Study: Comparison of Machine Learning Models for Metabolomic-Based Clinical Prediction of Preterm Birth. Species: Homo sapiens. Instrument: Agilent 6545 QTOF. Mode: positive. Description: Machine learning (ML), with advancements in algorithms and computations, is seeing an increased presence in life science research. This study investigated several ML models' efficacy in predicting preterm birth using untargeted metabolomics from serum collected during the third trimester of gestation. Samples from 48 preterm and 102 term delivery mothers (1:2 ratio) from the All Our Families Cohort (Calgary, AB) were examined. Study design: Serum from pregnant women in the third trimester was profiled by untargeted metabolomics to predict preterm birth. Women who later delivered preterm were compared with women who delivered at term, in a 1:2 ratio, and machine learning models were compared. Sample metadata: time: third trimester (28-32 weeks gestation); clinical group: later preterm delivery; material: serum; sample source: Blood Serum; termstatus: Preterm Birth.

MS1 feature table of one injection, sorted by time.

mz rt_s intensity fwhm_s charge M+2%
811.456 252 2.9e3 8 - -
372.497 252 1.7e3 4 3 -
224.029 252 1.3e3 4 - -
95.049 252 1.1e3 4 - -
558.242 252 1.0e3 3 2 -
125.059 252 9.8e2 4 - -
839.450 252 7.7e2 7 1 -
207.104 252 7.7e2 4 - -
275.137 252 6.5e2 3 - -
211.058 252 5.7e2 4 - -
197.115 252 2.1e3 5 1 -
160.133 252 1.7e3 4 - -
550.259 252 1.6e3 3 2 -
345.178 252 1.4e3 4 - -
191.029 253 8.8e2 4 - -
350.206 253 7.0e2 3 - -
197.088 253 6.5e2 3 - -
193.143 253 3.3e3 5 - -
291.168 253 1.3e3 5 - -
385.205 253 2.7e3 3 - -
212.080 253 1.8e3 3 2 -
136.562 253 9.3e2 6 - -
116.550 253 6.6e2 6 - -
117.091 253 6.1e2 5 - -
132.102 253 5.3e2 17 - -
423.156 254 2.6e3 3 - -
148.562 254 1.6e3 3 - -
294.085 254 7.5e2 6 - -
123.080 254 3.1e3 3 - -
301.095 254 9.1e2 3 - -
610.319 254 8.4e2 7 - -
420.835 254 7.6e2 3 - -
625.771 254 1.0e3 3 2 -
311.885 254 7.0e2 3 - -
778.445 254 6.4e2 10 - -
513.303 254 5.8e2 3 - -
288.180 254 5.5e2 3 - -
538.299 254 5.3e2 8 - -
362.240 254 5.1e2 4 - -
614.781 255 3.5e3 3 2 -
415.512 255 3.3e3 3 3 -
622.763 255 1.3e3 3 2 -
287.145 255 6.8e2 6 - -
166.086 255 5.4e2 5 - -
670.377 255 2.1e3 9 1 -
353.490 255 1.4e3 4 3 -
659.361 255 5.8e2 6 - -
657.293 255 3.1e3 3 1 -
751.428 255 2.1e3 9 - -
635.351 255 1.9e3 6 1 -
217.098 255 1.7e3 3 - -
521.748 255 1.2e3 3 2 -
812.458 255 1.1e3 10 - -
129.091 255 8.0e2 3 - -
668.361 255 7.3e2 11 1 -
402.862 255 6.7e2 3 3 -
529.731 255 5.8e2 3 2 -
694.790 256 1.1e3 4 2 -
477.230 256 8.0e2 3 - -
950.518 256 7.9e2 9 1 -
706.395 256 5.8e2 14 - -
231.099 256 5.2e2 6 - -
686.807 256 3.6e3 3 2 -
361.152 256 1.7e3 5 - -
450.880 256 1.6e3 3 3 -
207.063 256 1.5e3 6 - -
364.222 256 8.3e2 14 2 -
463.530 256 3.1e3 3 3 -
347.899 256 1.7e3 4 2 -
765.415 256 1.6e3 5 1 -
253.141 256 1.0e3 4 - -
697.798 256 7.8e2 4 2 -
258.169 256 7.2e2 3 - -
326.142 256 6.5e2 3 - -
468.854 256 6.0e2 3 3 -
175.072 256 5.2e2 7 - -
654.373 256 5.2e2 17 - -
889.513 256 5.2e2 10 - -
229.104 257 2.4e3 9 1 -
434.519 257 1.6e3 3 3 -
303.155 257 1.4e3 3 - -
643.290 257 1.3e3 3 2 -
348.150 257 1.2e3 3 - -
179.154 257 6.8e2 4 - -
727.436 257 6.0e2 11 - -
651.273 257 5.7e2 4 - -
705.392 257 1.7e3 9 - -
203.138 257 1.6e3 3 - -
208.094 257 9.5e2 3 - -
723.403 257 9.3e2 8 1 -
768.847 257 7.1e2 4 2 -
418.229 257 5.8e2 15 - -
186.149 257 3.7e3 3 - -
245.135 257 1.7e3 3 - -
177.052 257 9.6e2 3 - -
219.070 257 5.2e2 3 - -
416.212 258 3.4e3 3 1 -
175.034 258 3.2e3 7 - -
191.068 258 2.8e3 3 - -
443.149 258 2.6e3 3 1 -
737.418 258 2.0e3 15 1 -
314.216 258 1.9e3 3 - -
169.086 258 1.7e3 7 - -
923.526 258 9.3e2 12 - -
297.190 258 8.0e2 3 - -
109.064 258 5.6e2 6 - -
465.130 258 5.2e2 2 - -
194.115 258 1.4e3 3 - -
273.130 258 1.0e3 3 - -
712.387 258 6.4e2 10 - -
256.190 258 3.1e3 4 - -
238.180 258 2.7e3 3 1 -
552.314 258 1.0e3 7 - -
135.080 258 8.1e2 5 - -
363.198 259 2.8e3 4 1 -
522.212 259 1.2e3 3 - -
589.279 259 1.1e3 3 - -
459.217 259 1.2e3 3 - -
495.193 259 5.6e2 3 - -
257.193 259 5.6e2 4 - -
499.205 260 1.9e3 4 1 -
224.126 260 6.8e2 7 - -
125.071 260 7.3e2 4 - -
170.095 260 5.6e2 5 - -
235.180 260 8.5e2 5 - -
435.287 260 5.9e2 3 - -
196.050 261 1.5e3 4 - -
456.247 261 1.2e3 4 - -
386.204 261 1.0e3 3 - -
275.137 261 9.8e2 5 - -
507.195 261 7.5e2 3 3 -
744.321 261 3.6e3 3 2 -
879.501 261 2.2e3 11 1 -
489.222 261 2.0e3 3 3 -
176.065 261 1.7e3 3 - -
214.105 261 1.3e3 3 - -
376.906 261 1.1e3 4 - -
752.302 261 1.1e3 3 2 -
263.149 261 1.1e3 3 - -
165.102 261 9.5e2 3 - -
376.656 261 1.5e3 4 2 -
755.312 261 9.3e2 3 2 -
779.432 261 5.9e2 19 1 -
781.444 262 1.7e3 14 - -
247.141 262 1.2e3 3 - -
620.340 262 6.4e2 15 1 -
400.220 262 1.1e3 14 - -
876.485 262 8.7e2 17 - -
139.075 262 1.9e3 6 - -
114.091 262 1.8e3 3 - -
816.460 262 9.1e2 13 - -
272.185 262 7.2e2 3 - -
303.140 263 2.3e3 7 - -
764.436 263 1.5e3 19 - -
217.098 263 1.0e3 4 - -
61.508 263 6.2e2 17 - -
782.448 263 6.2e2 22 - -
823.455 263 5.2e2 11 - -
248.125 263 1.4e3 3 - -
419.756 263 1.0e3 11 - -
583.310 263 6.2e2 6 - -
427.754 263 5.6e2 10 2 -
166.122 263 4.2e3 3 1 -
333.150 263 6.9e2 4 - -
545.269 263 5.3e2 3 2 -
555.313 263 5.2e2 19 - -
763.435 264 3.9e3 17 - -
293.083 264 2.6e3 3 - -
429.232 264 1.2e3 3 1 -
467.184 264 7.5e2 3 - -
179.067 264 5.3e2 4 - -
227.089 264 1.4e3 3 - -
234.094 264 7.6e2 3 - -
721.388 264 7.0e2 6 - -
161.057 264 5.8e2 4 - -
501.293 264 1.9e3 9 - -
235.070 264 1.3e3 3 - -
328.110 264 1.1e3 4 1 -
377.177 265 8.7e2 4 - -
239.088 265 3.8e3 5 - -
521.256 265 1.0e3 3 1 -
739.330 265 9.9e2 3 2 -
361.182 265 6.6e2 3 - -
330.227 265 6.5e2 4 - -
529.298 265 6.0e2 29 - -
252.066 265 5.5e2 2 - -
269.186 265 5.2e2 3 - -
66.004 265 5.2e2 32 - -
225.073 266 3.2e3 4 1 -
456.200 266 1.8e3 3 1 -
303.167 266 9.7e2 11 - -
238.111 266 9.4e2 5 - -
109.101 266 6.8e2 5 - -
497.774 266 6.7e2 12 - -
380.253 266 5.2e2 4 - -
183.101 266 2.2e3 4 - -
475.290 266 1.0e3 12 - -
283.114 266 9.5e2 14 - -
609.789 266 9.3e2 3 2 -
169.120 266 8.0e2 3 - -
506.277 266 7.7e2 13 - -
69.070 266 7.6e2 3 - -
989.565 266 2.5e3 13 1 14
192.099 266 1.0e3 3 - -
663.382 266 8.1e2 8 - -
231.089 266 7.3e2 3 - -
497.271 267 1.5e3 23 - -
486.280 267 7.9e2 12 2 -
263.116 267 6.5e2 3 - -
849.488 267 6.0e2 25 - -
746.419 267 1.1e3 9 1 -
394.167 267 5.7e2 3 - -
193.084 267 2.1e3 6 - -
516.758 267 7.4e2 4 2 -
505.271 267 5.8e2 15 - -
456.263 268 9.3e2 5 - -
253.153 268 6.6e2 3 - -
300.180 268 3.1e3 3 1 -
539.218 268 7.4e2 3 - -
257.099 268 1.7e3 5 1 -
543.231 268 1.6e3 3 1 -
566.238 268 1.3e3 3 1 -
460.238 268 1.1e3 4 - -
503.244 268 6.1e2 3 - -
455.262 269 4.1e3 6 - -
212.118 269 1.0e3 3 - -
487.174 269 9.7e2 4 - -
251.088 269 6.5e2 8 - -
254.174 269 5.6e2 6 - -
126.091 269 7.4e2 3 - -
285.130 269 7.1e2 10 - -
475.792 269 6.1e2 10 - -
240.180 270 1.0e3 4 - -
407.224 270 1.4e3 4 1 -
341.216 270 1.3e3 3 - -
286.200 270 6.6e2 3 - -
331.171 270 5.4e2 6 - -
155.107 270 5.4e2 5 - -
848.487 270 1.4e3 23 - -
511.287 270 8.5e2 20 - -
101.060 270 5.8e2 7 - -
185.128 270 5.6e2 4 - -
874.503 271 2.9e3 16 1 -
258.131 271 1.3e3 8 - -
344.194 271 1.2e3 4 - -
179.068 271 1.7e3 4 - -
175.074 271 1.3e3 3 - -
561.811 271 8.9e2 12 - -
258.242 271 7.1e2 4 - -
289.153 271 5.3e2 2 - -
156.081 271 2.4e3 4 - -
494.275 271 5.7e2 11 - -
927.528 271 5.1e2 17 1 -
186.112 272 6.1e2 3 - -
568.790 272 6.1e2 4 2 -
560.805 272 5.3e2 12 - -
552.806 272 1.2e3 11 2 -
892.512 272 1.0e3 16 - -
227.089 272 8.4e2 6 - -
617.847 272 6.0e2 8 - -
694.379 272 5.3e2 11 - -
608.340 273 1.7e3 16 1 -
985.570 273 1.6e3 15 1 -
191.029 273 1.2e3 4 - -
473.258 273 6.8e2 4 - -
731.408 273 6.1e2 13 - -
192.100 273 2.1e3 3 - -
530.824 273 8.9e2 10 2 -
296.149 273 7.0e2 4 - -
857.486 273 6.7e2 10 1 -
230.138 273 7.4e2 4 - -
541.815 273 7.0e2 11 2 -
562.313 273 5.9e2 12 - -
166.086 274 1.4e3 4 - -
269.099 274 1.2e3 4 - -
170.118 274 9.6e2 5 - -
565.282 274 9.5e2 3 1 -
120.081 274 8.2e2 7 - -
301.152 274 7.6e2 3 - -
248.125 274 3.1e3 3 - -
210.110 274 2.7e3 3 - -
666.381 274 5.5e2 24 - -
386.204 274 3.1e3 4 1 -
617.345 274 8.6e2 14 - -
253.141 275 1.5e3 6 - -
313.664 275 6.9e2 4 2 -
153.091 275 6.1e2 19 - -
295.115 275 5.6e2 6 - -
588.374 275 3.9e3 3 1 -
566.330 275 3.2e3 11 1 -
294.690 275 1.1e3 4 2 -
664.377 275 1.0e3 14 - -
224.128 275 1.0e3 4 - -
608.842 275 8.9e2 11 - -
538.822 275 5.7e2 10 2 -
125.095 275 5.2e2 7 - -
358.209 275 1.6e3 4 1 -
959.555 275 8.7e2 20 1 -
312.115 275 6.2e2 4 - -
217.143 276 8.7e2 3 - -
586.358 276 7.9e2 14 - -
111.080 276 6.9e2 8 - -
196.096 276 9.7e2 4 - -
212.071 276 7.2e2 4 - -
283.164 276 6.6e2 7 - -
271.130 276 3.5e3 3 - -
460.734 276 1.4e3 4 2 -
610.263 276 8.2e2 3 - -
587.257 276 7.9e2 3 - -
714.528 276 5.9e2 8 - -
714.362 276 5.2e2 9 - -
593.274 277 3.5e3 3 1 -
541.260 277 2.2e3 3 1 -
347.166 277 1.5e3 7 1 -
237.160 277 1.1e3 3 - -
586.859 277 5.7e2 12 - -
143.060 277 5.6e2 3 - -
199.131 277 1.5e3 4 - -
86.060 277 1.2e3 4 - -
271.631 277 7.7e2 4 - -
509.219 278 3.5e3 3 1 -
58.065 278 1.4e3 4 - -
104.044 278 9.8e2 4 - -
118.051 278 7.3e2 5 - -
309.130 278 5.7e2 8 - -
714.694 278 5.4e2 8 - -
150.089 278 3.1e3 4 - -
239.070 278 2.5e3 4 - -
174.092 278 2.1e3 3 2 -
193.079 278 1.3e3 5 - -
128.107 278 3.4e3 4 - -
211.143 278 2.2e3 3 - -
138.062 278 1.9e3 4 - -
265.104 278 1.4e3 11 - -
337.211 278 9.9e2 4 - -
245.087 278 6.7e2 5 - -
97.065 279 9.9e2 10 - -
135.080 279 6.2e2 7 - -
123.092 279 5.2e2 10 - -
114.091 279 5.4e2 4 - -
237.073 279 5.3e2 4 - -
139.075 279 1.3e3 5 - -
451.250 279 8.2e2 4 - -
641.891 279 6.9e2 11 - -
192.101 280 1.5e3 3 - -
652.883 280 5.4e2 11 - -
929.545 280 3.6e3 12 1 15
234.123 280 1.3e3 4 - -
307.099 280 9.3e2 4 - -
129.090 280 6.1e2 11 - -
385.242 280 1.0e3 3 - -
212.098 280 5.8e2 6 - -
642.392 280 5.2e2 14 - -
120.531 280 5.1e2 3 - -
183.063 281 1.3e3 3 - -
663.874 281 1.1e3 13 - -
561.248 281 1.9e3 3 1 -
534.310 281 1.5e3 3 1 -
233.114 281 1.4e3 3 - -
609.307 281 1.1e3 3 1 -
672.879 281 1.0e3 12 2 -
720.412 281 7.7e2 14 - -
671.875 281 5.4e2 17 - -
137.096 281 7.0e2 7 - -
266.101 281 6.2e2 5 - -
842.476 281 5.1e2 18 - -
225.110 282 3.1e3 7 - -
750.426 282 5.9e2 17 - -
244.084 282 5.5e2 4 - -
283.151 282 2.1e3 6 - -
286.237 282 1.8e3 3 - -
699.441 282 1.1e3 9 1 -
622.355 282 6.8e2 21 - -
420.294 282 6.5e2 3 - -
109.101 282 5.6e2 5 - -
229.107 282 3.0e3 3 1 -
217.143 282 1.5e3 3 - -
728.413 282 1.2e3 11 2 -
350.225 282 9.7e2 10 2 -
532.173 282 7.2e2 3 - -
211.058 282 5.7e2 3 - -
719.409 283 1.6e3 16 2 -
163.549 283 1.5e3 3 - -
169.086 283 1.4e3 4 - -
261.157 283 1.3e3 4 - -
143.117 283 1.3e3 3 - -
456.200 283 8.9e2 3 - -
289.102 283 6.7e2 4 - -
291.080 283 5.8e2 3 - -
806.461 283 5.5e2 21 - -
386.204 283 3.3e3 3 1 -
471.736 283 2.0e3 3 2 -
250.143 283 9.3e2 3 - -
531.801 283 6.1e2 8 2 -
189.051 283 5.8e2 4 - -
399.156 283 1.5e3 4 - -
774.943 283 1.1e3 10 2 -
327.136 283 5.2e2 4 - -
335.136 284 3.6e3 3 1 -
296.151 284 3.0e3 3 2 -
